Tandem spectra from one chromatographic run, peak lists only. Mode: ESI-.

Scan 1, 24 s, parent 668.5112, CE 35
mz <- c(51.039, 130.134, 131.132, 219.159, 219.928)
intensity <- c(67, 84, 76, 100, 93)

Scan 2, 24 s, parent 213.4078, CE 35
mz <- c(50.415, 53.653, 53.768, 58.038, 58.649, 58.869, 60.833, 63.325, 90.359, 103.179, 150.170)
intensity <- c(77, 97, 78, 98, 98, 79, 91, 94, 94, 95, 100)

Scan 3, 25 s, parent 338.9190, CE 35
mz <- c(56.597, 59.817, 168.173, 206.267, 227.233, 314.741)
intensity <- c(100, 93, 96, 100, 100, 96)

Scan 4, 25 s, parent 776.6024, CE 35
mz <- c(71.198, 71.246, 72.234, 103.936, 119.430, 195.232, 482.049)
intensity <- c(83, 82, 91, 100, 85, 88, 99)

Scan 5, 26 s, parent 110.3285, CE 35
mz <- c(86.001)
intensity <- c(100)

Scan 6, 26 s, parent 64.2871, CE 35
mz <- c(61.728)
intensity <- c(100)

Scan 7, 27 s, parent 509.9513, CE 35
mz <- c(65.979, 143.215, 146.289, 153.683, 175.467, 364.873)
intensity <- c(77, 90, 95, 96, 100, 100)

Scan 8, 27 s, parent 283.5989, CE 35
mz <- c(77.491, 79.251, 106.114, 111.201, 187.062, 197.580, 266.195)
intensity <- c(100, 90, 87, 89, 86, 90, 94)

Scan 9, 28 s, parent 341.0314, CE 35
mz <- c(97.114, 152.131, 169.887, 299.960)
intensity <- c(89, 100, 88, 92)

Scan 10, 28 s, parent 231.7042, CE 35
mz <- c(51.540, 87.050, 91.015, 92.021, 95.633, 120.409, 221.390, 224.649)
intensity <- c(88, 92, 98, 89, 92, 100, 90, 93)

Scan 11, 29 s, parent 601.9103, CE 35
mz <- c(74.895, 311.244, 311.388, 453.068)
intensity <- c(77, 93, 100, 86)

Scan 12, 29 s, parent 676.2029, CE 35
mz <- c(54.976, 64.066, 91.014, 408.763, 466.062, 490.524, 666.778)
intensity <- c(84, 78, 80, 83, 100, 97, 92)

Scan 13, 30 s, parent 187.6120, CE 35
mz <- c(57.851, 58.502, 80.488, 82.846, 96.430, 102.157, 104.683, 156.219)
intensity <- c(88, 79, 77, 81, 98, 100, 94, 98)

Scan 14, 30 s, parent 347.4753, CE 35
mz <- c(51.940, 55.958, 98.105, 208.184)
intensity <- c(73, 85, 89, 100)

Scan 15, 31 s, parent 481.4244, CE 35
mz <- c(50.907, 53.387, 54.496, 67.105, 67.185, 68.281, 68.886, 79.997, 87.624, 90.173, 96.817, 119.732, 127.743, 163.298)
intensity <- c(81, 75, 75, 79, 78, 81, 94, 86, 76, 89, 86, 100, 87, 94)

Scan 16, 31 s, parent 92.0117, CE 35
mz <- c(54.092, 54.687, 59.378, 61.190, 65.433, 80.288)
intensity <- c(56, 71, 60, 62, 64, 100)

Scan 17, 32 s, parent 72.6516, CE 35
mz <- c(51.424, 57.029, 66.209)
intensity <- c(88, 94, 100)

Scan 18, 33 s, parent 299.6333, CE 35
mz <- c(54.593, 67.166, 70.876, 83.979, 211.377, 242.564, 271.829)
intensity <- c(67, 86, 82, 82, 94, 100, 96)

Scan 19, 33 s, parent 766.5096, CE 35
mz <- c(198.881, 515.942, 517.227, 567.441, 599.645)
intensity <- c(69, 100, 87, 95, 81)

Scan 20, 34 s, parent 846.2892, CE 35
mz <- c(84.997, 118.098, 483.713, 521.860)
intensity <- c(66, 85, 100, 90)

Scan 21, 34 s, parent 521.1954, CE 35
mz <- c(85.027, 95.045, 238.933, 394.832, 456.804, 500.832)
intensity <- c(78, 73, 90, 93, 91, 100)

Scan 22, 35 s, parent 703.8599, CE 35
mz <- c(61.986, 124.916, 161.954, 171.075, 178.201, 271.789, 347.935)
intensity <- c(100, 62, 48, 56, 55, 56, 53)

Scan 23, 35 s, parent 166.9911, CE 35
mz <- c(68.994, 166.991)
intensity <- c(100, 5)

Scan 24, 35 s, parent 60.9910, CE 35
mz <- c(60.991)
intensity <- c(100)

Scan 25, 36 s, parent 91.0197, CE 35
mz <- c(59.965, 74.989, 75.960, 75.988, 91.020)
intensity <- c(5, 100, 4, 4, 24)

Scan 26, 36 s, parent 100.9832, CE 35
mz <- c(56.994, 60.991)
intensity <- c(100, 35)

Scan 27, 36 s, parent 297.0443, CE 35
mz <- c(92.999, 149.007, 150.007, 223.025, 264.982, 265.982, 281.013, 282.014, 282.993, 297.045)
intensity <- c(3, 89, 5, 5, 54, 9, 28, 5, 9, 100)

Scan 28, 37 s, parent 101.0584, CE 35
mz <- c(56.994, 60.991, 101.058)
intensity <- c(98, 35, 100)

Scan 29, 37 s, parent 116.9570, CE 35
mz <- c(60.991, 72.968, 99.923)
intensity <- c(100, 37, 7)

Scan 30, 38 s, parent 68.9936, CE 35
mz <- c(68.394, 68.994)
intensity <- c(1, 100)

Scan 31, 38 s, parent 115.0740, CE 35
mz <- c(59.012, 59.983, 71.012, 83.012, 115.074)
intensity <- c(2, 1, 29, 23, 100)

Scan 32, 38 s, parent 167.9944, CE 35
mz <- c(68.994)
intensity <- c(100)

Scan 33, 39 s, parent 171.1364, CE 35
mz <- c(78.957, 127.074, 171.137)
intensity <- c(1, 6, 100)

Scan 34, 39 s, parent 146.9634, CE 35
mz <- c(61.986)
intensity <- c(100)

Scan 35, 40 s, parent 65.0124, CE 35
mz <- c(63.990, 64.005, 65.012)
intensity <- c(3, 1, 100)

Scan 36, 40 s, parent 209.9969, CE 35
mz <- c(68.994, 87.944, 166.052, 166.991, 170.985)
intensity <- c(100, 15, 83, 27, 24)

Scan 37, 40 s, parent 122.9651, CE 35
mz <- c(52.017, 56.994, 59.983, 80.012, 94.036, 95.011, 122.966)
intensity <- c(22, 100, 24, 17, 7, 6, 6)

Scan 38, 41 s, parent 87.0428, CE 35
mz <- c(85.997, 87.006, 87.043)
intensity <- c(13, 1, 100)

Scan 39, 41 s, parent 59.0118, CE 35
mz <- c(57.974, 59.012)
intensity <- c(1, 100)

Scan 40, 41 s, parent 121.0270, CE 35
mz <- c(93.032, 94.036, 121.027)
intensity <- c(100, 7, 42)

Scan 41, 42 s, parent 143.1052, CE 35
mz <- c(55.993, 59.012, 83.011, 89.100, 99.043, 99.923, 100.923, 143.105)
intensity <- c(1, 1, 2, 1, 3, 14, 1, 100)

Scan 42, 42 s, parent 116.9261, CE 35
mz <- c(60.991, 72.968, 73.027, 99.923, 100.924, 116.926)
intensity <- c(58, 19, 3, 14, 2, 100)

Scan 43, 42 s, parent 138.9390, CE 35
mz <- c(55.028, 56.994, 59.983, 68.994, 72.967, 95.012, 97.929, 108.019, 111.935, 112.935, 113.932, 114.962, 115.918, 138.939)
intensity <- c(30, 100, 18, 18, 9, 4, 4, 13, 89, 3, 23, 11, 17, 4)

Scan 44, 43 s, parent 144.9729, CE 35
mz <- c(56.994, 60.991, 61.986, 99.924, 100.923, 100.983, 101.978, 102.054, 118.028, 128.033)
intensity <- c(100, 14, 29, 16, 9, 14, 5, 54, 5, 30)

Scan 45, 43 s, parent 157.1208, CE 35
mz <- c(97.063, 113.058, 116.926, 157.121)
intensity <- c(1, 1, 1, 100)

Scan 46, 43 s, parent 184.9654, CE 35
mz <- c(57.084, 57.974, 68.993, 122.965, 127.930, 140.052, 141.089, 184.965)
intensity <- c(9, 75, 52, 16, 11, 100, 13, 44)

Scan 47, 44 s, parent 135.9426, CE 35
mz <- c(78.957, 93.032, 109.940, 135.943)
intensity <- c(3, 3, 100, 68)

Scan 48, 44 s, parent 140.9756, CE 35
mz <- c(56.994, 60.991, 66.019, 97.929, 99.079, 99.923, 101.058, 109.970, 113.933)
intensity <- c(36, 5, 4, 4, 16, 100, 5, 4, 8)

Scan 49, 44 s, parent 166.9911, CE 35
mz <- c(68.994, 166.991)
intensity <- c(100, 5)

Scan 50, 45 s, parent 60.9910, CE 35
mz <- c(60.991)
intensity <- c(100)

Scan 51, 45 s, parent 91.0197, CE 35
mz <- c(59.965, 74.989, 75.960, 75.988, 91.020)
intensity <- c(5, 100, 7, 4, 32)

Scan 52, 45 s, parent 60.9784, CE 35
mz <- c(60.991)
intensity <- c(100)

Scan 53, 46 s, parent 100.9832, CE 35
mz <- c(56.994, 60.991)
intensity <- c(100, 39)

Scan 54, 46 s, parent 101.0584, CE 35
mz <- c(56.994, 60.991, 61.986, 101.058)
intensity <- c(90, 33, 6, 100)

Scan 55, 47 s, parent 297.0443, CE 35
mz <- c(92.999, 149.007, 150.007, 223.025, 264.982, 265.982, 281.013, 282.014, 282.992, 297.044)
intensity <- c(3, 90, 6, 6, 53, 8, 28, 4, 8, 100)

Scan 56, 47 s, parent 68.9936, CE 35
mz <- c(50.002, 68.994)
intensity <- c(1, 100)

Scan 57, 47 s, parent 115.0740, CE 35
mz <- c(56.945, 59.012, 71.012, 83.012, 84.015, 95.896, 97.929, 115.074)
intensity <- c(1, 3, 21, 24, 1, 1, 1, 100)

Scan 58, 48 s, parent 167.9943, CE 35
mz <- c(68.994)
intensity <- c(100)

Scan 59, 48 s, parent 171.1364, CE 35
mz <- c(127.074, 171.136)
intensity <- c(5, 100)

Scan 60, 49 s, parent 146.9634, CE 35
mz <- c(61.986, 68.994)
intensity <- c(100, 4)

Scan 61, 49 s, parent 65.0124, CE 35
mz <- c(63.991, 64.005, 65.012)
intensity <- c(1, 2, 100)

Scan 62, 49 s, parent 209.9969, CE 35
mz <- c(68.994, 121.027, 166.052, 166.991, 172.060)
intensity <- c(100, 26, 53, 66, 13)

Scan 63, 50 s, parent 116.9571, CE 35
mz <- c(60.991, 72.968, 73.027, 99.923, 100.923, 116.959)
intensity <- c(100, 36, 5, 59, 4, 3)

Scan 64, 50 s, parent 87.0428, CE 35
mz <- c(84.024, 87.043)
intensity <- c(1, 100)

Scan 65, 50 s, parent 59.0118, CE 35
mz <- c(57.974, 59.012)
intensity <- c(1, 100)

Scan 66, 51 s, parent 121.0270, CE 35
mz <- c(93.032, 94.036, 121.027)
intensity <- c(100, 7, 44)

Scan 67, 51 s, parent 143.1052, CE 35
mz <- c(59.012, 78.998, 83.011, 99.043, 99.923, 100.923, 106.988, 143.105)
intensity <- c(1, 1, 1, 3, 17, 1, 1, 100)

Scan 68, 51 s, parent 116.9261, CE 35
mz <- c(60.991, 72.967, 73.027, 99.923, 100.923, 116.926)
intensity <- c(27, 10, 1, 16, 2, 100)

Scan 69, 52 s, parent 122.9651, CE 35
mz <- c(52.017, 56.994, 59.983, 80.012, 94.036, 95.012, 114.962)
intensity <- c(22, 100, 24, 18, 15, 8, 4)

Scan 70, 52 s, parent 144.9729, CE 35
mz <- c(56.994, 60.991, 61.986, 83.048, 99.923, 100.923, 100.983, 101.059, 101.978, 102.054, 118.027, 128.033)
intensity <- c(100, 13, 34, 3, 22, 3, 13, 3, 5, 48, 14, 24)

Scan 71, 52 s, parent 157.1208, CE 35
mz <- c(90.969, 97.063, 113.058, 116.926, 157.121)
intensity <- c(1, 1, 1, 2, 100)

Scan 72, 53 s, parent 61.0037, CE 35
mz <- c(59.983, 60.991)
intensity <- c(1, 100)

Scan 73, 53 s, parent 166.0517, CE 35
mz <- c(68.994)
intensity <- c(100)

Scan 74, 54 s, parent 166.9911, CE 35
mz <- c(68.994, 166.991)
intensity <- c(100, 6)

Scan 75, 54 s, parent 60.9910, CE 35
mz <- c(60.991)
intensity <- c(100)

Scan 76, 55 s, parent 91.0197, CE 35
mz <- c(59.965, 74.989, 75.960, 75.988, 91.020)
intensity <- c(6, 100, 8, 4, 40)

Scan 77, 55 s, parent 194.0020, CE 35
mz <- c(68.994, 99.923, 116.927, 130.990, 132.988, 152.994, 156.919, 176.892, 190.006)
intensity <- c(11, 8, 9, 100, 42, 16, 8, 29, 8)

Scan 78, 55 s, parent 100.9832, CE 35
mz <- c(56.994, 60.991, 61.986)
intensity <- c(100, 41, 4)

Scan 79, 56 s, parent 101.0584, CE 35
mz <- c(56.994, 60.991, 61.986, 101.058)
intensity <- c(77, 30, 6, 100)

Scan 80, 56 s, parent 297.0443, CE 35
mz <- c(74.988, 92.999, 149.007, 150.007, 223.025, 264.982, 265.982, 281.013, 282.014, 282.992, 297.044)
intensity <- c(3, 4, 100, 7, 6, 55, 9, 25, 6, 9, 80)

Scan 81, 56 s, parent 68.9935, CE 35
mz <- c(50.002, 68.994)
intensity <- c(1, 100)

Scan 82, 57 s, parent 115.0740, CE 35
mz <- c(59.012, 59.983, 61.090, 71.012, 71.048, 83.012, 84.015, 97.929, 115.074)
intensity <- c(1, 1, 1, 18, 1, 25, 1, 1, 100)

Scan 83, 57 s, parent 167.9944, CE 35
mz <- c(68.994, 69.997)
intensity <- c(100, 3)

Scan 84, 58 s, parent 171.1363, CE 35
mz <- c(127.074, 171.136)
intensity <- c(4, 100)

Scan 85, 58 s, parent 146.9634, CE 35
mz <- c(61.986, 68.994)
intensity <- c(100, 4)

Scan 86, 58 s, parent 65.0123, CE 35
mz <- c(63.991, 64.005, 65.012)
intensity <- c(1, 2, 100)

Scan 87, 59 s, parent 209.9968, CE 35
mz <- c(68.993, 132.828, 142.990, 166.052, 166.991, 171.863, 188.161)
intensity <- c(99, 21, 27, 100, 82, 24, 23)

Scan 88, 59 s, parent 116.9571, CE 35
mz <- c(60.991, 72.968, 73.027, 99.923, 100.924)
intensity <- c(100, 32, 7, 50, 4)

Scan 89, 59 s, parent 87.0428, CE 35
mz <- c(59.072, 69.963, 78.097, 87.043)
intensity <- c(1, 1, 1, 100)

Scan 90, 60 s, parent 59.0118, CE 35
mz <- c(57.974, 59.012)
intensity <- c(1, 100)

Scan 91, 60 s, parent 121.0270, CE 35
mz <- c(93.032, 94.036, 121.027)
intensity <- c(100, 6, 42)

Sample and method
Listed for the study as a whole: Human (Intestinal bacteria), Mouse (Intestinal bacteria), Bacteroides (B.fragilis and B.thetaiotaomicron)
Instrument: Thermo Q-Exactive HF
Study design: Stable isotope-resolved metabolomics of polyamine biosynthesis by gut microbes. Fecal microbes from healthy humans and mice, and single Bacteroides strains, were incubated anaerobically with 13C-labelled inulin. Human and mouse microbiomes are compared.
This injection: treatment: 13C-labelled inulin tracer; material: microbial cells; time: 24 h; method: HILIC-HRMS
Dataset: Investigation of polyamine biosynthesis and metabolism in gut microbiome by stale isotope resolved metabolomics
